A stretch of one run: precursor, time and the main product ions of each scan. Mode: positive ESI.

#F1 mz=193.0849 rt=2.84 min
99.0028/8%, 131.9994/8%, 137.0775/10%, 147.0449/8%, 151.0337/11%, 160.9911/11%, 165.0081/9%, 171.0321/9%, 186.9855/8%, 193.0864/100%

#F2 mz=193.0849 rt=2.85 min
97.0636/9%, 100.9938/10%, 111.0454/9%, 132.9626/10%, 135.0453/10%, 148.0739/12%, 149.0843/9%, 153.9359/10%, 185.0508/10%, 193.0869/100%

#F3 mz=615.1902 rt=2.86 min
169.1268/10%, 301.0822/10%, 337.0594/13%, 337.1075/100%, 338.1146/28%, 365.1334/9%, 375.0940/11%, 380.9305/11%, 409.0756/10%, 419.0262/14%

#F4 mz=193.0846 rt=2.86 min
81.0204/6%, 107.0427/7%, 126.9871/9%, 135.0453/13%, 138.9910/9%, 160.9118/7%, 164.9813/10%, 176.0233/6%, 177.0532/6%, 193.0840/100%

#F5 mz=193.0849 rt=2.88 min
79.0577/7%, 95.0493/6%, 136.9664/8%, 137.0578/6%, 163.0491/9%, 164.9835/7%, 169.9549/7%, 177.0123/7%, 181.1310/7%, 193.0844/100%

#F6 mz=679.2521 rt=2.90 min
223.0258/6%, 281.9448/6%, 303.0286/6%, 331.2207/6%, 335.0901/6%, 337.1070/54%, 338.1118/14%, 365.1364/100%, 366.1434/20%, 488.9686/6%

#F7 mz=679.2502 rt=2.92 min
140.0718/5%, 290.0039/4%, 337.1053/59%, 338.1084/20%, 365.1373/100%, 366.1421/32%, 367.1405/5%, 434.1064/5%, 616.4600/6%, 617.0817/5%

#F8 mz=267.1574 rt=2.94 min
105.0303/12%, 160.9919/9%, 178.9985/7%, 184.9187/10%, 197.0105/7%, 201.0294/8%, 209.1072/7%, 249.1445/7%, 264.0252/9%, 267.1556/100%

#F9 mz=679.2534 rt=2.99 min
160.9955/6%, 285.0699/6%, 313.6814/5%, 337.1035/59%, 337.2108/5%, 338.1130/7%, 365.1397/100%, 366.1409/13%, 591.9472/6%, 653.1022/5%

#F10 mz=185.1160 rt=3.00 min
75.0249/21%, 84.9602/33%, 125.1381/16%, 125.9855/24%, 131.0031/17%, 145.1023/28%, 163.1175/55%, 167.1109/16%, 181.1345/30%, 185.1148/100%

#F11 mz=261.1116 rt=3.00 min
104.9872/14%, 118.0851/15%, 168.9774/15%, 175.0737/16%, 175.0889/19%, 215.0267/22%, 217.0208/15%, 224.1389/15%, 237.0041/17%, 261.1129/100%

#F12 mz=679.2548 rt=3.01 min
179.0015/12%, 182.9260/5%, 300.1794/5%, 308.1589/6%, 337.1048/54%, 338.1147/16%, 365.1367/100%, 366.1433/16%, 414.0223/5%, 496.9743/6%

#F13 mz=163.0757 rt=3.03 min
75.0257/25%, 89.0569/14%, 93.0381/31%, 96.9979/13%, 105.0344/100%, 141.0352/21%, 149.0657/17%, 157.0189/16%, 159.0148/13%, 163.0774/92%

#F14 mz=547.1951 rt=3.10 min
115.9606/7%, 233.0816/20%, 234.0829/5%, 265.1378/4%, 312.9001/4%, 337.1075/100%, 338.1045/15%, 396.0633/4%, 468.1167/5%, 507.4662/6%

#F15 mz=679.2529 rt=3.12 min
81.0315/5%, 196.0334/7%, 205.0650/6%, 337.1072/56%, 338.1130/14%, 365.1372/100%, 366.1455/35%, 374.2272/6%, 425.0430/6%, 442.0082/6%

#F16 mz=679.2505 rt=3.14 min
333.0689/13%, 334.0607/16%, 336.9326/9%, 337.1055/57%, 349.0232/13%, 351.1913/9%, 365.1379/100%, 366.1404/30%, 367.1391/11%, 371.2354/9%

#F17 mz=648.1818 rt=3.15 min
333.0639/100%, 334.0669/25%, 335.0614/43%, 337.1063/99%, 338.1097/15%

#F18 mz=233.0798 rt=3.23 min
84.9604/20%, 105.0360/11%, 131.0025/5%, 173.0853/5%, 177.0521/5%, 190.9607/6%, 196.0845/5%, 215.0220/7%, 218.0656/6%, 233.0803/100%

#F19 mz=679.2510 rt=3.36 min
179.0048/8%, 278.9448/7%, 321.9610/9%, 333.1842/7%, 337.1055/63%, 338.1131/8%, 349.0675/7%, 365.1364/100%, 366.1437/14%, 501.4903/8%

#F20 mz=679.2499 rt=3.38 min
81.0327/6%, 83.0503/5%, 228.1383/6%, 301.1821/5%, 337.1060/51%, 365.1390/100%, 366.1351/24%, 376.0095/4%, 440.8934/4%, 501.5135/5%

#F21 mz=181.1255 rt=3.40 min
113.9837/16%, 119.0480/18%, 123.0813/100%, 128.0235/17%, 134.9957/12%, 138.0029/24%, 149.0415/15%, 157.0170/14%, 159.9700/22%, 165.0042/14%

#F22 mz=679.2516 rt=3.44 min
163.0427/14%, 235.1043/10%, 285.0782/10%, 337.1070/59%, 338.1087/14%, 349.3825/10%, 365.1395/100%, 366.1393/31%, 376.0551/9%, 503.1292/11%

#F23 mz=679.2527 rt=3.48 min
197.0110/6%, 225.0638/6%, 316.9878/7%, 335.1958/6%, 337.1082/52%, 365.1371/100%, 366.1389/22%, 407.0242/6%, 586.0305/8%, 593.2538/6%

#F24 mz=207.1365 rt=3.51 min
105.0357/23%, 110.9784/8%, 142.0414/13%, 152.0025/9%, 179.0047/8%, 188.0099/8%, 197.0149/15%, 198.0771/9%, 200.9448/7%, 207.1356/100%

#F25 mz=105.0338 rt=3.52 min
86.0612/5%, 90.0181/9%, 105.0354/100%

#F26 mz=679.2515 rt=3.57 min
165.0828/9%, 229.0629/8%, 234.0266/13%, 335.9287/8%, 337.1068/80%, 338.1127/22%, 361.1761/9%, 365.1386/100%, 366.1462/34%, 410.8697/9%

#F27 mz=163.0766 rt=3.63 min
77.0440/13%, 84.9604/22%, 95.0152/9%, 104.0076/8%, 105.0340/95%, 106.0375/8%, 109.1073/11%, 115.0331/8%, 149.0667/11%, 163.0769/100%

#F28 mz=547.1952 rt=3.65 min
133.9618/5%, 149.0642/5%, 219.9600/5%, 224.9839/5%, 233.0804/23%, 285.0711/5%, 337.1044/100%, 338.1043/11%, 412.8261/6%, 507.4946/5%

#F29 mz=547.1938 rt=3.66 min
160.9945/8%, 194.9812/7%, 233.0829/25%, 238.9597/11%, 337.1085/100%, 338.1093/29%, 355.0479/8%, 434.9679/8%, 450.9874/8%, 507.4895/11%

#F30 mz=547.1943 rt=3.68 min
131.0038/5%, 149.0620/5%, 151.9890/8%, 154.9346/5%, 194.9628/6%, 233.0818/21%, 337.1067/100%, 338.1118/28%, 339.0524/6%, 509.4166/5%

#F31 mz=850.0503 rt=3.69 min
178.9172/12%, 252.9264/13%, 284.8864/12%, 384.9717/14%, 656.0032/14%, 663.9813/13%, 674.8491/14%, 696.1957/13%, 807.9998/100%, 808.9986/33%

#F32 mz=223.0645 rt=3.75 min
105.0345/61%, 126.9924/29%, 163.0337/33%, 189.0437/30%, 191.0009/67%, 192.9877/30%, 195.0502/41%, 207.0342/100%, 209.0124/77%, 223.0675/75%

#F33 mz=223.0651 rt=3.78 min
130.9324/19%, 137.0094/25%, 183.9703/19%, 191.0040/100%, 192.0063/19%, 196.9795/36%, 207.0312/42%, 208.0321/61%, 209.0093/56%, 223.0665/100%

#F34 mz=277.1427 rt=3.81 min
105.0428/9%, 116.9661/7%, 142.0213/8%, 177.0378/8%, 191.1382/9%, 233.0386/8%, 234.0121/8%, 234.9355/9%, 275.2916/8%, 277.1444/100%

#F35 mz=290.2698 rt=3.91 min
88.0764/25%, 105.0344/31%, 118.0837/31%, 125.1018/17%, 145.0530/15%, 189.9444/15%, 242.2488/45%, 259.0876/15%, 287.0306/17%, 290.2714/100%

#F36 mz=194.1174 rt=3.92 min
100.9899/12%, 126.0885/12%, 130.8877/10%, 135.0456/11%, 146.9950/13%, 153.0704/22%, 175.0601/13%, 177.0133/19%, 186.9701/13%, 194.1157/100%

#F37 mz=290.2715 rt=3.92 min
88.0788/23%, 193.0908/16%, 201.0013/14%, 213.0876/18%, 242.2300/18%, 242.2511/31%, 247.7263/14%, 273.1479/15%, 288.2513/15%, 290.2702/100%

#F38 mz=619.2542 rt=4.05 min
191.0292/6%, 210.9342/5%, 228.9113/8%, 247.9412/5%, 248.9221/5%, 320.8253/5%, 409.1640/100%, 410.1667/24%, 455.9946/9%, 540.0121/6%

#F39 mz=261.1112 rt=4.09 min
100.9956/100%, 105.0698/74%, 127.1148/72%, 151.1152/87%, 153.9870/74%, 159.0078/93%, 177.1547/100%, 202.9881/89%, 204.0050/78%, 244.9957/93%

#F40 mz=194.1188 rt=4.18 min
105.0335/23%, 107.9599/21%, 109.0973/15%, 123.0132/13%, 135.0447/63%, 148.9905/11%, 151.0771/14%, 153.9515/11%, 169.1336/19%, 194.1217/100%

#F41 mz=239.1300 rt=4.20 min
105.0333/56%, 111.0414/15%, 117.0929/16%, 136.1216/16%, 151.1495/19%, 163.0767/100%, 164.0764/21%, 170.0148/18%, 178.9963/17%, 180.9927/19%

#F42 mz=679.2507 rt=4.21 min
149.0638/16%, 255.0106/11%, 277.0518/12%, 280.9268/13%, 337.1070/83%, 338.1116/30%, 365.1393/100%, 366.1421/39%, 425.0121/9%, 440.8647/10%

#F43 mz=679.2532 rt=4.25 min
153.0441/8%, 197.1087/9%, 337.1067/33%, 355.0955/13%, 365.1353/100%, 366.1431/16%, 367.1034/10%, 500.2981/10%, 549.3112/9%, 612.5217/9%

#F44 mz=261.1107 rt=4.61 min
91.0533/8%, 101.0601/7%, 105.0332/12%, 109.0080/9%, 142.9478/9%, 155.0065/9%, 236.9945/6%, 240.9414/8%, 251.0414/9%, 261.1129/100%

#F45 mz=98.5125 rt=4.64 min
77.9986/12%, 87.0050/100%, 88.0075/11%, 88.0203/10%, 94.0286/11%, 96.0095/42%

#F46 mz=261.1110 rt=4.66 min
84.0818/9%, 105.0319/12%, 130.8860/13%, 161.0021/13%, 183.1219/9%, 196.0990/11%, 217.9579/9%, 223.0536/10%, 244.9886/9%, 261.1119/100%

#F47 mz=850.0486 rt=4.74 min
164.9594/23%, 212.9203/25%, 227.9286/31%, 245.9338/30%, 299.9182/24%, 589.0635/18%, 628.4863/23%, 635.9736/19%, 808.0063/100%, 808.9982/22%

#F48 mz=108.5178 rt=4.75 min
87.0054/90%, 87.0617/7%, 96.0098/100%, 97.0294/15%, 105.0150/42%

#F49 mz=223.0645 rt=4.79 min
105.0340/92%, 116.9862/33%, 149.0100/41%, 160.9920/30%, 166.0074/30%, 186.0264/31%, 193.0860/33%, 203.0023/28%, 209.0127/76%, 223.0655/100%

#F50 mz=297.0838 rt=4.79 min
123.0793/72%, 125.0403/77%, 187.0336/75%, 187.0554/100%, 192.0023/92%, 213.9302/75%, 215.0284/75%, 249.9797/77%, 266.9945/74%, 283.0220/85%

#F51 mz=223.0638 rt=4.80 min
105.0327/71%, 106.0411/28%, 134.0069/32%, 155.0460/34%, 180.9821/55%, 182.9551/30%, 191.0008/59%, 207.0387/100%, 209.0157/51%, 223.0623/87%

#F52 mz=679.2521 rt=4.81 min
207.0108/12%, 337.1095/53%, 338.1040/10%, 365.1349/100%, 366.1253/11%, 369.1553/11%, 374.8195/10%, 379.0609/10%, 399.3343/12%, 626.4255/10%

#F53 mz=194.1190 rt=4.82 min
84.9603/17%, 105.0337/30%, 132.9761/13%, 135.0427/28%, 139.0402/14%, 160.0928/18%, 163.0300/13%, 172.9959/13%, 179.0663/18%, 194.1193/100%

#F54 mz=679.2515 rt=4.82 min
140.9169/9%, 156.9502/11%, 200.0611/11%, 229.0741/10%, 313.9151/10%, 320.0046/12%, 337.1095/30%, 338.1102/33%, 365.1360/100%, 366.1420/20%

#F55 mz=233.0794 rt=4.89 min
119.0497/7%, 133.0803/8%, 165.0649/10%, 175.0317/7%, 192.0393/9%, 197.0186/13%, 210.9437/8%, 221.0343/8%, 227.0606/8%, 233.0829/100%

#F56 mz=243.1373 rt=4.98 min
105.0333/23%, 141.9365/14%, 142.1133/12%, 179.0073/15%, 180.9999/11%, 197.0078/13%, 221.1445/13%, 230.9617/15%, 231.0620/13%, 243.1372/100%

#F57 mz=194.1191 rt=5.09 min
94.0318/12%, 116.0015/14%, 135.0462/33%, 149.9416/9%, 161.0851/20%, 164.0376/5%, 167.0861/11%, 169.9483/10%, 191.0128/12%, 194.1206/100%

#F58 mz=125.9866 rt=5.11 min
79.0032/20%, 84.9600/100%, 102.9721/16%, 104.0274/5%, 110.9750/11%, 114.0448/14%, 115.0456/20%, 115.9632/11%

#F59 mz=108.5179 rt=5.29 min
77.9978/29%, 81.9518/6%, 87.0051/100%, 90.9040/7%, 94.0221/8%, 96.0094/59%, 98.0137/4%, 99.0234/7%, 105.0115/3%, 106.0175/9%

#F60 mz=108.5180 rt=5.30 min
77.9988/16%, 86.0085/9%, 87.0045/100%, 95.0115/6%, 96.0102/86%, 97.0301/9%, 97.9944/7%, 99.0135/8%, 100.0107/5%, 105.0151/9%

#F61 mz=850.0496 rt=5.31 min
212.9168/23%, 227.9299/22%, 268.9424/20%, 269.1338/18%, 307.3045/18%, 480.0131/23%, 580.8533/21%, 807.9908/100%, 809.0016/20%, 846.5234/56%

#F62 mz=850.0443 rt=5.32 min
155.0031/12%, 228.9072/12%, 314.9457/11%, 675.9839/13%, 800.9881/14%, 807.9995/100%, 845.5325/18%, 846.5317/26%, 847.5061/11%, 850.0456/11%

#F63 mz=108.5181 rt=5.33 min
77.9982/46%, 81.9973/9%, 86.0067/11%, 87.0045/100%, 92.9011/13%, 96.0098/60%, 105.0144/27%

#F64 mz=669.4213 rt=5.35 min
93.0672/4%, 171.0992/4%, 221.0347/6%, 259.1158/6%, 463.2548/5%, 517.9301/5%, 557.3161/5%, 649.4521/7%, 666.4653/7%, 669.4192/100%

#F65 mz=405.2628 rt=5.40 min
149.0616/12%, 163.0722/10%, 171.0808/6%, 177.0333/6%, 179.0079/9%, 185.0879/7%, 210.0517/8%, 233.0851/11%, 238.9842/8%, 405.2641/100%

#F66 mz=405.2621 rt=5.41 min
77.0410/8%, 90.0544/12%, 105.0348/10%, 149.0619/26%, 214.8663/6%, 216.9379/7%, 222.8047/8%, 283.0290/7%, 300.0700/7%, 405.2616/100%

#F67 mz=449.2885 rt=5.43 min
149.9098/12%, 259.1384/13%, 271.1198/11%, 274.0708/11%, 279.0344/14%, 280.9957/13%, 337.1267/12%, 435.0421/12%, 447.2402/24%, 449.2901/100%

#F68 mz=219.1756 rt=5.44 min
105.0341/37%, 131.0836/12%, 132.9816/11%, 135.9267/19%, 152.0861/15%, 153.9342/22%, 158.9830/10%, 159.1191/13%, 197.0141/40%, 219.1777/100%

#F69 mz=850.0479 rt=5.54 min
182.9728/18%, 299.9274/20%, 376.8978/18%, 377.2071/14%, 395.0350/16%, 453.4721/14%, 675.9624/22%, 700.6100/15%, 808.0143/100%, 809.0084/20%

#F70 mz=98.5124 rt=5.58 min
82.9953/16%, 87.0061/52%, 88.0070/11%, 89.9400/12%, 96.0104/100%, 97.0118/11%

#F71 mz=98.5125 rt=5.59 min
81.9372/12%, 87.0027/28%, 95.0124/19%, 96.0109/100%

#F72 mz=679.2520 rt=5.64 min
107.0880/21%, 191.0229/17%, 205.8475/24%, 231.2187/25%, 337.1027/100%, 339.1163/16%, 365.1419/69%, 479.7443/16%, 516.8451/16%, 622.0104/18%

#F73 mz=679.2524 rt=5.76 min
200.1084/21%, 290.9137/17%, 337.1066/100%, 347.4192/23%, 365.1385/97%, 366.0853/16%, 366.1427/60%, 367.1668/21%, 374.8081/17%, 396.1948/15%

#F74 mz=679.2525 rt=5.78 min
173.1255/8%, 229.9192/9%, 337.1028/25%, 338.1043/18%, 365.1354/100%, 366.1380/23%, 389.0025/10%, 410.5023/10%, 420.9428/8%, 464.4631/10%

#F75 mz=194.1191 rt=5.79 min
122.9714/14%, 133.9666/16%, 135.0405/7%, 136.9393/10%, 194.1198/100%

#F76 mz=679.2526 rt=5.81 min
149.0618/8%, 275.0922/9%, 292.9878/10%, 295.1774/9%, 337.1044/74%, 337.6594/8%, 361.1792/9%, 365.1413/100%, 365.1897/8%, 366.1386/26%

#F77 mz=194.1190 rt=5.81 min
92.9012/9%, 96.9935/9%, 107.0515/13%, 109.1038/12%, 133.9331/8%, 135.0302/13%, 146.9953/8%, 149.0615/9%, 191.0244/9%, 194.1184/100%

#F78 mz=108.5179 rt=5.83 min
77.9968/11%, 87.0043/100%, 90.9475/16%, 95.0130/14%, 96.0095/97%, 99.9491/9%, 105.0066/19%

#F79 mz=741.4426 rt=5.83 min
170.0659/4%, 182.9168/5%, 227.0967/4%, 247.0150/5%, 380.1174/4%, 399.1903/4%, 435.1840/5%, 507.1959/4%, 738.4869/11%, 741.4380/100%

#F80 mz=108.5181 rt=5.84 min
82.9965/15%, 87.0049/100%, 87.0996/20%, 88.0048/35%, 94.0303/18%, 95.0120/17%, 96.0107/58%, 97.0091/35%, 99.0145/22%, 105.0389/16%

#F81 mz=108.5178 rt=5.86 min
77.0559/9%, 80.0489/11%, 82.9952/12%, 87.0035/100%, 88.0225/15%, 90.9029/10%, 96.0095/73%, 98.0094/15%, 105.0163/9%, 105.0409/10%

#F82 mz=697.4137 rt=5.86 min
96.0195/6%, 113.0246/5%, 209.0811/5%, 217.0546/6%, 217.0914/6%, 271.1136/8%, 411.0320/5%, 584.8362/5%, 585.2767/5%, 697.4156/100%

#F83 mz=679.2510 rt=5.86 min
80.9388/10%, 105.0340/15%, 133.0690/10%, 192.9876/10%, 337.0963/38%, 338.1073/12%, 365.1380/100%, 366.1355/17%, 397.1708/11%, 408.1864/11%

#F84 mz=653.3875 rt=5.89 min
337.1058/100%, 338.0587/4%, 338.1092/16%, 339.1174/8%, 650.4488/4%, 653.3875/91%

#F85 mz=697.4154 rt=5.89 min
81.0737/10%, 160.9909/7%, 168.9894/8%, 171.0351/8%, 214.0910/10%, 243.0922/12%, 331.9436/8%, 463.2023/9%, 670.7593/8%, 697.4176/100%

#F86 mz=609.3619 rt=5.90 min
114.9500/3%, 133.0872/3%, 161.9907/3%, 201.0075/3%, 228.0269/4%, 325.8954/3%, 339.2219/3%, 491.2615/3%, 538.2844/3%, 609.3600/100%

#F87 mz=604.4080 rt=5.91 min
89.0586/26%, 183.1066/27%, 215.0194/29%, 233.1939/29%, 337.1082/32%, 359.2035/25%, 365.1412/50%, 410.0854/33%, 559.3771/27%, 604.4160/100%

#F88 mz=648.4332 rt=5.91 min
83.0877/6%, 165.0911/10%, 230.0226/6%, 277.2217/10%, 321.2487/6%, 337.1073/100%, 338.1133/21%, 556.3159/6%, 602.0233/6%, 648.4384/24%

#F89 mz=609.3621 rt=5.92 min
117.0021/5%, 271.1345/5%, 295.1204/6%, 337.1085/5%, 351.9825/5%, 497.2351/6%, 545.0101/6%, 563.3447/6%, 580.1978/5%, 609.3613/100%

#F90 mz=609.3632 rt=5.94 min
160.9866/6%, 170.0550/7%, 226.0450/8%, 239.0698/6%, 244.8819/6%, 306.8091/6%, 332.9810/6%, 412.8723/10%, 561.8922/7%, 609.3644/100%

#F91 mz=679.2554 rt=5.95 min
80.9469/13%, 129.8853/14%, 184.0742/17%, 286.9923/14%, 295.1555/16%, 337.1139/54%, 338.1079/22%, 362.1918/12%, 365.1427/100%, 366.1429/25%

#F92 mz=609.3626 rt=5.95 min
104.1036/16%, 183.0555/16%, 196.9176/16%, 201.0435/19%, 243.2220/19%, 251.1311/16%, 256.8880/21%, 278.2215/15%, 457.1711/15%, 609.3691/100%

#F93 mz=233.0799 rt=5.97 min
131.0491/12%, 137.9664/23%, 149.0123/18%, 155.0624/13%, 167.9504/22%, 191.9995/12%, 200.0949/12%, 221.1527/14%, 230.8769/13%, 233.0799/100%

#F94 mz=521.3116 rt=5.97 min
85.1018/5%, 117.0020/5%, 144.0767/6%, 197.0083/5%, 291.2041/5%, 342.9481/5%, 362.9029/5%, 475.3114/5%, 507.4904/13%, 521.3088/100%

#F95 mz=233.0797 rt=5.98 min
84.9570/12%, 95.0470/14%, 128.9695/16%, 146.9835/21%, 149.0128/16%, 175.0310/12%, 191.9521/13%, 209.0011/11%, 219.9204/11%, 233.0823/100%

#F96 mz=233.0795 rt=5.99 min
84.9596/7%, 105.0332/6%, 137.9659/6%, 140.0178/6%, 147.9840/11%, 162.0146/7%, 181.1332/9%, 185.0046/12%, 228.9623/10%, 233.0815/100%

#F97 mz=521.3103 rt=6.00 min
106.0774/10%, 149.0598/9%, 209.0176/9%, 265.9181/9%, 313.0933/10%, 337.1118/17%, 365.1357/19%, 371.8680/10%, 519.3391/13%, 521.3128/100%

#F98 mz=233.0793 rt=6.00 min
83.0849/8%, 132.9718/10%, 139.1133/8%, 147.9690/8%, 179.0038/10%, 189.1264/8%, 191.0702/10%, 219.1308/14%, 228.0762/10%, 233.0781/100%

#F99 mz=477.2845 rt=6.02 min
112.9875/8%, 121.0665/8%, 166.0831/8%, 219.0024/8%, 246.0624/12%, 325.9519/10%, 338.1003/8%, 366.1447/8%, 475.3060/9%, 477.2871/100%

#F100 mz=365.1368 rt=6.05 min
135.0872/3%, 242.0984/2%, 244.1091/5%, 244.8025/2%, 261.1158/2%, 274.0482/2%, 285.1922/3%, 363.1841/3%, 363.2612/2%, 365.1390/100%

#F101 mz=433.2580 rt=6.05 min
128.9975/9%, 181.0045/9%, 184.9816/7%, 207.0640/8%, 211.1011/8%, 223.8944/7%, 279.9056/7%, 374.7995/12%, 431.3180/8%, 433.2593/100%

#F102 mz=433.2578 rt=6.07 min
123.0466/17%, 143.9715/16%, 193.0004/20%, 208.9572/17%, 238.9585/16%, 345.0725/16%, 390.0278/20%, 397.8295/17%, 431.2695/17%, 433.2630/100%

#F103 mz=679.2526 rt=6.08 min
91.1090/12%, 107.9681/14%, 121.0686/11%, 171.0984/14%, 256.9451/13%, 337.0990/58%, 363.2997/14%, 365.1362/100%, 366.1438/55%, 575.0278/13%

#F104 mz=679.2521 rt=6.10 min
186.9673/10%, 188.0656/11%, 197.0180/10%, 297.9138/10%, 337.1053/85%, 338.1064/30%, 365.1384/100%, 366.1424/29%, 390.9579/10%, 677.3433/11%

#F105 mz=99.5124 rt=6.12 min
76.0167/13%, 78.9996/14%, 79.9961/14%, 87.0050/19%, 88.0032/56%, 88.0207/19%, 94.0278/17%, 96.0098/46%, 97.0096/100%, 98.0080/14%

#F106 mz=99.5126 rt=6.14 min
78.9974/14%, 79.9959/18%, 85.0237/18%, 86.9388/14%, 87.0044/31%, 88.0069/18%, 88.0717/10%, 96.0105/16%, 97.0096/100%, 97.9999/22%

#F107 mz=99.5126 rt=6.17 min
79.0160/17%, 82.9940/19%, 87.0044/62%, 88.0052/100%, 94.0048/14%, 94.0274/15%, 96.0100/13%, 96.9642/18%, 97.0097/84%, 98.0078/27%

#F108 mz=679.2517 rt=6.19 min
93.0730/10%, 176.0503/10%, 177.0208/16%, 180.9391/12%, 337.1050/37%, 365.1402/100%, 521.5151/14%, 587.0527/12%, 616.3445/15%, 677.4935/12%

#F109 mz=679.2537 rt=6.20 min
136.9204/16%, 213.1102/10%, 337.1092/34%, 338.1045/15%, 365.1395/100%, 366.1461/25%, 391.4425/12%, 421.1217/9%, 635.5179/9%, 677.3246/9%

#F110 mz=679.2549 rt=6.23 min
124.9972/9%, 235.1855/10%, 337.1057/46%, 338.1077/22%, 365.1012/10%, 365.1377/100%, 366.1389/19%, 367.1610/9%, 373.0908/8%, 676.7000/10%

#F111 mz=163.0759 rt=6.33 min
100.9650/5%, 105.0340/53%, 108.0327/12%, 117.9558/14%, 117.9794/34%, 118.9678/13%, 128.9820/7%, 133.9638/10%, 134.9588/13%, 163.0779/100%

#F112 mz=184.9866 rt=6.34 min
75.0253/17%, 84.9611/28%, 101.9691/19%, 117.9818/100%, 119.9762/33%, 120.9605/16%, 132.9485/16%, 143.9575/50%, 163.9649/25%, 179.9826/31%

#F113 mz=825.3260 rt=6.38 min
337.1050/11%, 338.1146/3%, 511.1083/4%, 511.2114/100%, 512.2153/35%, 513.2108/9%

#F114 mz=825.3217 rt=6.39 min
337.1079/11%, 511.2096/100%, 512.2122/28%, 513.2152/6%

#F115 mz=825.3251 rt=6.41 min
337.1068/21%, 511.2101/100%, 512.2156/26%, 513.2201/14%

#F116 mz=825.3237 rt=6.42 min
218.8860/4%, 249.1278/5%, 329.0965/4%, 337.1135/19%, 396.2649/4%, 510.2189/4%, 511.2092/100%, 512.2179/36%, 513.2177/10%, 558.9016/5%

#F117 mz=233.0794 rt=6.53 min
100.9483/4%, 106.9266/10%, 111.1145/14%, 117.0029/9%, 172.9541/11%, 187.9610/11%, 193.0051/8%, 197.0161/12%, 228.9292/8%, 233.0811/100%

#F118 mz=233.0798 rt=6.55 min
109.9305/24%, 122.9710/20%, 125.9584/15%, 129.9801/13%, 140.9472/22%, 160.9946/15%, 174.9837/16%, 175.0253/22%, 223.0384/20%, 233.0766/100%

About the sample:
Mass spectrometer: maXis
Run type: blank
Dataset: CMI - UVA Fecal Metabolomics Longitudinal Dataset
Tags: CMI, GNPS, Fecal, Metabolomics
MassIVE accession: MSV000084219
